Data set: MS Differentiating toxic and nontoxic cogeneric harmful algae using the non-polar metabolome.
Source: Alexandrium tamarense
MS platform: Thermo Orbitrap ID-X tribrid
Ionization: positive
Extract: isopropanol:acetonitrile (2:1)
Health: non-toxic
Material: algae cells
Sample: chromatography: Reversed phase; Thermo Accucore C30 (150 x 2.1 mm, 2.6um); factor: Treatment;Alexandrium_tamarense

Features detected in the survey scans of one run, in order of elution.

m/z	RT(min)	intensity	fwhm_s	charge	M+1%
1024.833	7.74	7.3e5	4	1	65
956.771	7.74	7.3e5	5	1	78
173.448	7.74	7.2e5	7	-	-
1774.414	7.74	5.6e5	6	1	90
1681.058	7.74	5.1e5	5	1	124
1895.505	7.74	4.0e5	2	1	108
910.787	7.74	3.7e5	5	1	67
1869.491	7.75	1.8e6	3	1	146
824.771	7.75	1.4e6	4	1	56
1919.506	7.75	8.4e5	3	1	139
173.449	7.75	7.4e5	8	-	-
1010.817	7.75	4.7e5	5	1	62
850.786	7.75	4.5e5	4	-	-
1041.713	7.75	4.3e5	5	1	63
1751.204	7.75	4.1e5	2	-	-
1768.447	7.75	3.5e5	4	-	-
925.805	7.75	3.1e5	6	-	-
1874.447	7.76	1.1e6	3	1	90
895.758	7.76	9.6e5	4	-	-
836.770	7.76	6.9e5	4	1	63
1078.880	7.76	6.9e5	5	1	65
949.726	7.76	5.8e5	7	-	-
1924.461	7.76	4.6e5	3	1	104
982.786	7.76	4.1e5	3	1	42
1946.526	7.76	3.4e5	3	-	-
932.770	7.76	3.3e5	4	-	-
1146.848	7.76	2.6e5	4	-	-
672.596	7.77	1.6e6	4	1	50
999.741	7.77	9.9e5	5	1	71
1435.158	7.77	8.7e5	4	1	95
989.700	7.77	8.3e5	4	1	73
458.420	7.77	7.1e5	9	-	-
880.739	7.77	5.2e5	7	1	87
480.396	7.77	3.1e5	39	-	-
756.690	7.77	2.6e5	2	-	-
916.740	7.78	2.0e6	3	1	63
1022.817	7.78	5.0e5	4	1	62
1332.984	7.78	3.3e5	4	1	70
1323.047	7.78	3.1e5	3	-	-
1472.093	7.79	2.3e6	4	1	89
876.802	7.80	2.4e6	4	1	57
1623.038	7.80	1.9e6	4	1	120
1597.022	7.80	1.6e6	4	1	101
820.739	7.80	1.5e6	3	1	61
926.817	7.80	7.1e5	6	-	-
1134.870	7.80	6.2e5	7	1	112
907.522	7.80	5.6e5	5	1	71
1699.388	7.80	4.2e5	3	-	-
1748.399	7.80	3.7e5	2	1	90
1421.039	7.80	3.1e5	3	1	87
1139.825	7.80	2.9e5	6	-	-
1572.429	7.81	2.2e6	4	-	-
813.637	7.81	2.9e5	4	1	57
847.679	7.82	1.4e6	4	1	64
1438.443	7.82	2.9e5	4	1	139
1581.028	7.82	2.8e5	4	1	102
870.755	7.82	2.6e5	3	-	-
1599.440	7.83	4.1e5	4	1	147
1607.042	7.83	3.1e5	4	1	103
1836.239	7.83	3.1e5	8	1	123
413.266	7.84	1.2e6	6	1	27
537.441	7.84	7.0e5	8	1	21
1025.757	7.84	6.5e5	4	1	72
301.141	7.84	4.1e5	6	1	23
393.298	7.84	3.0e5	4	1	32
871.759	7.84	2.7e5	4	-	-
1487.200	7.84	8.6e5	4	1	107
1586.161	7.85	1.6e6	4	1	113
925.726	7.85	9.7e5	3	1	75
990.849	7.85	6.4e5	3	-	-
856.739	7.85	4.9e5	9	1	63
1461.184	7.85	4.1e5	4	1	104
998.816	7.85	2.9e5	4	-	-
975.741	7.86	1.0e6	5	1	65
1148.864	7.86	1.0e6	3	1	96
922.777	7.86	1.0e6	3	1	20
906.755	7.86	8.2e5	4	1	62
885.673	7.86	5.6e5	3	1	56
1642.247	7.86	5.3e5	4	1	105
1040.864	7.86	4.1e5	6	1	74
1054.880	7.86	3.8e5	6	-	-
849.694	7.87	2.0e6	5	1	62
1072.833	7.88	6.1e5	4	1	51
876.765	7.88	3.8e5	3	1	47
1659.082	7.89	1.3e6	4	1	132
860.771	7.89	7.1e5	4	-	-
1136.885	7.89	6.1e5	6	1	79
1650.383	7.89	5.7e5	4	1	106
361.222	7.89	3.9e5	8	-	-
684.650	7.89	3.4e5	4	1	41
900.798	7.89	3.2e5	9	-	-
1624.369	7.90	2.4e6	4	1	113
874.786	7.90	2.2e6	4	1	56
839.653	7.90	7.6e5	6	1	68
873.774	7.90	6.9e5	4	-	-
861.774	7.90	6.4e5	4	-	-
545.457	7.90	5.1e5	4	-	-
899.710	7.91	2.2e6	7	1	65
1695.443	7.91	2.2e6	3	1	115
928.833	7.91	1.7e6	5	1	68
